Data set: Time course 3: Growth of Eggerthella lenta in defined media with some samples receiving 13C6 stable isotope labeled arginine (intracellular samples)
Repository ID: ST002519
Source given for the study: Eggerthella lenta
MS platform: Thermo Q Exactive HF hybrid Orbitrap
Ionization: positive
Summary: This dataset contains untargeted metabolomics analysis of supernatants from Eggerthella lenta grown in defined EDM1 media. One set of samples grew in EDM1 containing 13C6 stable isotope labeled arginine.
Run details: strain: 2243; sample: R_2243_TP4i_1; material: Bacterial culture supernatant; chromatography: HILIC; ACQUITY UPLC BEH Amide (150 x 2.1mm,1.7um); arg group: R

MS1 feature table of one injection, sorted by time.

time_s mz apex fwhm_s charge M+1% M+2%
295 214.150 2.5e5 3 - - -
295 84.081 2.3e5 8 - - -
295 214.119 9.0e4 3 - - -
295 168.920 4.6e4 39 - - -
296 214.050 6.0e4 4 - - -
296 102.091 3.9e5 6 - - -
296 99.092 1.1e5 6 - - -
296 217.098 7.8e4 120 - - -
296 237.232 6.2e4 9 - - -
296 140.967 5.4e4 3 - - -
296 371.316 5.0e4 15 - - -
297 74.101 4.9e4 6 - - -
297 96.081 4.8e4 17 - - -
297 271.202 4.6e4 4 - - -
297 83.086 5.2e5 4 1 7 -
297 99.014 1.2e5 4 - - -
297 343.296 7.7e4 8 - - -
297 141.970 6.8e4 20 - - -
297 216.160 6.1e4 9 - - -
297 224.988 5.5e4 4 - - -
297 228.232 5.0e4 17 - - -
297 183.002 4.7e4 16 - - -
298 214.070 3.7e5 11 - - -
298 214.116 1.3e5 8 - - -
298 214.059 9.6e4 12 - - -
298 196.152 7.4e4 14 - - -
298 182.970 6.0e4 4 - - -
298 304.902 4.8e4 17 - - -
298 540.331 4.7e4 17 - - -
299 676.018 4.7e4 3 - - -
300 196.180 2.0e5 18 - - -
300 163.991 1.4e5 41 - - -
300 318.887 1.1e5 60 - - -
300 197.168 9.5e4 4 - - -
300 198.196 8.5e4 8 - - -
300 140.967 7.2e4 3 - - -
300 109.022 6.9e4 22 - - -
300 143.118 6.5e4 18 - - -
300 121.088 6.5e4 23 - - -
300 640.997 5.1e4 5 - - -
300 193.170 4.9e4 7 - - -
300 667.214 4.3e4 7 - - -
300 198.124 4.2e4 6 - - -
300 214.031 3.1e5 17 - - -
300 127.087 8.3e4 51 - - -
300 136.076 6.1e4 25 - - -
300 194.118 5.7e4 97 - - -
300 213.974 4.8e4 16 - - -
300 214.133 4.5e4 5 - - -
301 214.148 3.4e5 16 - - -
301 227.220 4.1e4 9 - - -
301 146.027 1.5e5 49 - - -
301 222.170 1.0e5 5 - - -
301 60.058 8.7e4 5 - - -
301 119.086 8.5e4 91 - - -
301 77.999 8.3e4 37 - - -
301 60.081 8.2e4 6 - - -
301 125.090 7.6e4 48 - - -
301 93.074 6.2e4 57 - - -
301 115.964 6.2e4 26 - - -
301 110.060 4.7e4 16 - - -
301 432.823 4.3e4 14 - - -
302 89.507 2.7e5 40 - - -
302 464.723 9.7e4 47 - - -
302 198.196 7.7e4 6 - - -
302 434.822 5.1e4 17 - - -
302 102.128 7.3e5 49 - - -
302 154.990 2.2e5 63 - - -
302 61.011 1.1e5 4 - - -
302 184.540 7.3e4 23 - - -
302 684.623 6.5e4 5 - - -
302 702.433 6.3e4 5 - - -
302 183.001 6.2e4 3 - - -
302 184.134 5.0e4 11 - - -
302 105.070 4.6e4 12 - - -
303 218.175 1.2e5 5 - - -
303 684.824 6.5e4 5 - - -
303 139.087 6.2e4 4 - - -
304 334.223 6.8e5 4 1 21 -
304 99.014 1.5e5 7 - - -
304 226.144 1.1e5 5 - - -
304 196.049 4.7e4 16 - - -
305 130.098 4.7e5 4 - - -
305 214.141 1.0e5 5 - - -
305 628.383 4.8e4 8 - - -
305 97.973 4.2e4 4 - - -
306 214.064 1.5e5 7 - - -
306 105.114 5.9e4 4 - - -
306 584.859 5.0e4 5 - - -
306 73.076 3.7e5 23 - - -
306 87.004 1.0e5 28 - - -
306 105.104 1.0e5 5 - - -
306 110.522 9.8e4 17 - - -
306 98.014 8.9e4 19 - - -
306 182.941 6.1e4 20 - - -
307 164.128 1.6e5 5 - - -
307 97.514 1.5e5 26 - - -
307 99.014 1.1e5 4 - - -
307 127.098 8.8e4 3 - - -
307 136.022 8.7e4 3 - - -
307 196.220 7.6e4 11 - - -
307 196.184 9.0e4 23 - - -
307 182.998 6.7e4 7 - - -
307 78.042 5.0e4 7 - - -
307 140.966 4.8e4 5 - - -
307 124.112 4.2e4 15 - - -
308 74.108 9.3e4 11 - - -
308 197.168 8.5e4 15 - - -
308 208.170 5.8e4 28 - - -
309 196.159 2.3e5 130 - - -
309 187.127 2.0e5 345 - - -
309 214.978 8.7e4 9 - - -
309 213.207 8.4e4 11 - - -
309 214.128 6.9e4 9 - - -
309 606.369 5.5e4 20 - - -
309 214.116 1.4e5 19 - - -
309 117.102 1.1e5 42 - - -
310 214.033 3.1e5 4 - - -
310 214.060 1.5e5 6 - - -
310 214.123 1.3e5 3 - - -
310 96.961 1.1e5 17 - - -
310 133.927 5.8e4 4 - - -
310 140.966 4.3e4 7 - - -
310 197.168 8.3e4 9 - - -
310 150.113 6.5e4 5 - - -
311 196.180 2.0e5 21 - - -
311 198.195 8.9e4 6 - - -
311 156.139 4.3e4 10 - - -
311 85.076 3.8e5 4 - - -
311 122.964 5.6e4 26 - - -
311 214.205 5.6e4 7 - - -
312 196.121 8.0e4 14 - - -
312 74.085 7.9e4 11 - - -
312 209.946 7.9e4 26 - - -
312 141.928 6.1e4 12 - - -
312 209.092 5.9e4 37 - - -
312 96.081 4.8e4 27 - - -
312 115.095 4.5e4 40 - - -
312 214.109 3.4e5 9 - - -
312 99.014 1.1e5 5 - - -
312 213.197 8.9e4 6 - - -
312 196.222 7.4e4 11 - - -
312 196.187 7.1e4 26 - - -
312 141.991 5.8e4 7 - - -
312 183.001 5.5e4 14 - - -
314 256.100 7.4e4 3 - - -
314 214.053 6.9e4 7 - - -
314 124.076 6.1e4 5 - - -
314 84.045 5.2e4 33 - - -
314 87.044 4.7e4 24 - - -
314 102.091 3.7e5 4 - - -
314 214.030 2.8e5 3 - - -
314 214.145 2.6e5 3 - - -
314 237.232 5.1e4 20 - - -
315 214.046 5.4e4 7 - - -
315 124.112 4.4e4 5 - - -
315 196.156 1.0e5 23 - - -
316 214.148 3.5e5 18 - - -
316 73.065 3.3e5 43 - - -
316 214.067 3.0e5 5 - - -
316 198.177 2.8e5 13 - - -
316 214.036 1.9e5 2 - - -
316 198.195 7.5e4 8 - - -
316 196.221 7.5e4 19 - - -
316 74.108 7.1e4 11 - - -
316 206.067 4.8e4 11 - - -
316 224.988 4.7e4 4 - - -
316 276.897 4.5e4 5 - - -
316 196.145 4.2e4 6 - - -
316 77.039 6.9e5 54 - - -
316 198.160 6.5e4 45 - - -
316 214.135 4.6e4 9 - - -
316 225.205 4.4e4 4 - - -
317 196.161 2.3e5 25 - - -
317 320.207 2.2e5 3 - - -
317 214.151 1.7e5 5 - - -
317 107.070 1.1e5 117 - - -
317 584.357 8.5e4 13 - - -
317 190.144 6.9e4 5 - - -
317 244.867 5.1e4 10 - - -
317 213.161 4.7e4 8 - - -
318 74.085 6.7e4 12 - - -
318 110.522 5.6e4 15 - - -
318 182.940 5.0e4 30 - - -
318 213.974 4.5e4 12 - - -
318 80.050 4.4e4 5 - - -
319 128.118 2.5e5 51 - - -
319 277.860 5.2e4 78 - - -
319 195.186 4.6e4 36 - - -
319 126.055 4.3e4 18 - - -
319 131.118 3.5e5 59 - - -
319 214.071 3.5e5 4 - - -
319 210.059 1.6e5 153 - - -
319 74.108 5.6e4 5 - - -
319 214.204 5.5e4 11 - - -
319 140.967 4.8e4 10 - - -
319 182.968 4.4e4 17 - - -
320 228.233 4.3e4 6 - - -
320 151.097 4.2e4 48 - - -
320 214.978 6.1e4 5 - - -
320 540.331 4.7e4 5 - - -
321 214.029 2.6e5 4 - - -
321 214.144 2.3e5 3 - - -
321 214.057 7.2e4 6 - - -
322 141.953 1.2e5 4 - - -
322 101.096 6.9e4 40 - - -
322 74.108 6.6e4 5 - - -
323 302.197 1.5e5 5 - - -
323 214.136 5.2e4 6 - - -
323 144.113 4.5e4 7 - - -
324 258.170 5.8e5 3 1 13 -
324 197.168 8.7e4 13 - - -
324 92.037 4.4e5 27 - - -
325 99.014 1.1e5 10 - - -
325 98.984 9.4e4 4 - - -
325 145.105 4.6e4 36 - - -
325 341.924 4.5e4 6 - - -
325 127.073 4.8e5 4 - - -
325 214.033 3.3e5 14 - - -
325 198.177 2.5e5 3 - - -
325 214.051 8.4e4 8 - - -
325 214.126 7.7e4 6 - - -
326 77.039 6.6e5 5 1 10 -
326 214.144 3.4e5 5 - - -
326 293.191 1.7e5 3 2 29 -
326 562.344 6.1e4 11 - - -
326 184.181 5.5e4 14 - - -
326 190.123 5.4e4 25 - - -
326 200.075 5.3e4 17 - - -
326 585.375 4.8e4 5 - - -
326 117.110 4.5e4 34 - - -
326 60.045 7.3e5 6 - - -
326 215.105 1.1e5 13 - - -
326 226.090 1.0e5 6 - - -
326 214.123 8.1e4 5 - - -
326 198.196 8.0e4 4 - - -
326 148.133 7.6e4 4 - - -
326 214.131 6.9e4 12 - - -
326 231.130 6.3e4 3 - - -
326 129.066 5.5e4 44 - - -
326 202.143 5.1e4 9 - - -
326 106.050 4.2e4 11 - - -
327 196.180 1.9e5 6 - - -
327 214.211 5.1e4 5 - - -
328 300.127 1.1e5 4 - - -
328 233.122 5.2e4 19 - - -
328 169.977 4.1e4 26 - - -
328 246.243 4.1e4 8 - - -
328 75.100 7.1e5 4 - - -
328 134.081 1.6e5 3 - - -
328 196.151 4.7e4 4 - - -
328 179.064 4.1e4 56 - - -
329 76.076 2.6e5 5 - - -
330 214.070 3.0e5 13 - - -
330 182.977 8.3e4 18 - - -
331 213.975 5.0e4 35 - - -
331 110.060 7.8e4 8 - - -
331 74.108 7.4e4 11 - - -
331 121.065 6.1e4 10 - - -
332 214.029 2.5e5 4 - - -
332 196.180 2.1e5 19 - - -
332 293.191 1.9e5 3 2 41 -
332 214.060 1.2e5 9 - - -
332 197.168 8.6e4 12 - - -
332 392.247 8.3e4 20 - - -
332 271.178 5.8e4 2 - - -
332 371.316 4.8e4 24 - - -
332 143.090 4.1e4 42 - - -
332 72.081 7.2e5 15 - - -
332 120.066 2.0e5 103 - - -
332 150.058 1.1e5 45 - - -
332 306.191 8.6e4 2 - - -
333 198.196 7.4e4 13 - - -
333 223.054 4.9e4 27 - - -
334 214.211 4.2e4 8 - - -
334 60.045 6.1e5 4 - - -
334 141.953 8.5e4 16 - - -
334 254.223 6.5e4 50 - - -
334 195.123 6.5e4 18 - - -
334 219.048 6.0e4 84 - - -
335 90.091 4.4e5 4 - - -
335 214.144 2.4e5 4 - - -
335 214.116 1.6e5 8 - - -
335 214.977 1.1e5 9 - - -
335 434.781 1.0e5 4 2 63 -
335 99.014 7.0e4 7 - - -
335 196.153 6.2e4 9 - - -
335 196.218 5.9e4 3 - - -
336 60.065 3.4e5 5 - - -
337 60.045 5.3e5 4 - - -
337 214.067 2.5e5 14 - - -
337 196.162 2.2e5 14 - - -
337 74.071 1.8e5 3 - - -
337 74.109 6.0e4 7 - - -
337 272.143 4.1e4 12 - - -
337 148.043 2.2e5 28 - - -
338 271.178 5.8e4 3 - - -
338 99.014 5.9e4 8 - - -
338 231.103 5.7e4 7 - - -
339 77.039 6.8e5 10 - - -
339 60.064 3.8e5 3 - - -
339 214.032 3.4e5 16 - - -
339 197.168 1.0e5 13 - - -
339 214.129 8.3e4 4 - - -
339 196.150 6.2e4 10 - - -
340 112.087 4.0e5 4 - - -
340 214.056 9.3e4 8 - - -
340 256.101 1.3e5 4 - - -
341 70.065 6.4e5 34 - - -
341 60.045 6.1e5 15 - - -
341 198.177 2.9e5 14 - - -
341 198.196 7.8e4 11 - - -
341 127.123 7.6e4 4 - - -
341 196.145 5.3e4 15 - - -
341 628.383 4.9e4 17 - - -
341 156.102 4.8e4 33 - - -
341 435.282 4.3e4 3 - - -
341 206.067 4.2e4 23 - - -
341 171.113 4.1e4 8 - - -
341 98.512 7.0e5 15 - - -
341 77.039 6.7e5 7 1 7 -
341 73.076 2.9e5 3 - - -
341 214.042 5.0e4 7 - - -
342 72.081 7.4e5 5 - - -
342 104.107 4.5e5 4 - - -
342 196.156 9.6e4 5 - - -
342 141.954 7.3e4 7 - - -
342 158.081 5.6e4 43 - - -
342 606.871 4.3e4 15 - - -
343 214.145 3.1e5 4 - - -
343 130.159 1.3e5 37 - - -
343 196.219 7.1e4 6 - - -
344 196.180 1.9e5 13 - - -
344 214.119 1.2e5 15 - - -
345 241.204 4.5e5 4 2 32 -
345 214.150 2.3e5 6 - - -
345 214.124 7.1e4 11 - - -
345 562.344 6.2e4 8 2 36 -
345 112.051 5.4e4 4 - - -
346 73.076 3.1e5 6 - - -
346 90.091 2.4e5 5 - - -
347 60.058 1.1e5 7 - - -
348 120.102 5.0e5 9 1 9 -
348 74.060 2.8e5 7 - - -
348 650.395 4.8e4 7 - - -
348 197.129 4.1e4 8 - - -
348 77.039 6.7e5 10 - - -
348 214.105 4.5e5 56 - - -
348 214.147 3.2e5 5 - - -
348 215.105 1.2e5 15 - - -
348 196.183 8.1e4 6 - - -
348 141.965 7.6e4 16 - - -
348 198.196 7.6e4 7 - - -
348 231.130 7.5e4 23 - - -
348 178.144 7.1e4 4 - - -
348 196.221 7.1e4 8 - - -
348 152.071 7.0e4 3 - - -
349 214.070 3.8e5 8 - - -
349 95.973 1.2e5 16 - - -
349 228.232 6.2e4 42 - - -
349 437.796 5.0e4 12 - - -
350 60.064 3.8e5 43 - - -
350 196.161 2.5e5 3 - - -
350 213.207 7.8e4 19 - - -
350 446.260 6.2e4 6 - - -
350 490.286 5.5e4 3 - - -
350 84.045 5.3e4 17 - - -
351 88.095 1.7e5 51 - - -
351 146.081 9.4e4 99 - - -
351 584.858 4.6e4 16 - - -
351 157.097 4.6e4 11 - - -
351 223.054 4.5e4 16 - - -
351 275.143 4.1e4 6 - - -
352 126.103 1.0e5 48 - - -
352 197.168 9.5e4 23 - - -
352 226.090 8.9e4 4 - - -
352 402.234 8.7e4 5 - - -
352 196.152 7.6e4 6 - - -
352 214.129 7.1e4 4 - - -
352 237.160 6.1e4 2 - - -
352 141.954 5.9e4 7 - - -
352 231.103 5.8e4 10 - - -
352 294.173 5.6e4 12 - - -
352 222.149 2.3e5 4 - - -
352 243.099 1.6e5 4 - - -
352 358.208 1.3e5 5 - - -
352 60.058 1.3e5 10 - - -
352 214.057 8.4e4 7 - - -
352 195.123 5.9e4 10 - - -
352 218.091 5.7e4 101 - - -
353 92.037 3.5e5 35 - - -
353 214.067 2.2e5 6 - - -
354 235.119 5.2e4 2 - - -
354 228.098 4.8e4 3 - - -
354 214.109 3.7e5 4 - - -
354 214.145 3.0e5 6 - - -
354 112.051 2.8e5 4 - - -
354 196.187 7.0e4 4 - - -
354 100.932 6.9e4 11 - - -
354 196.219 6.0e4 6 - - -
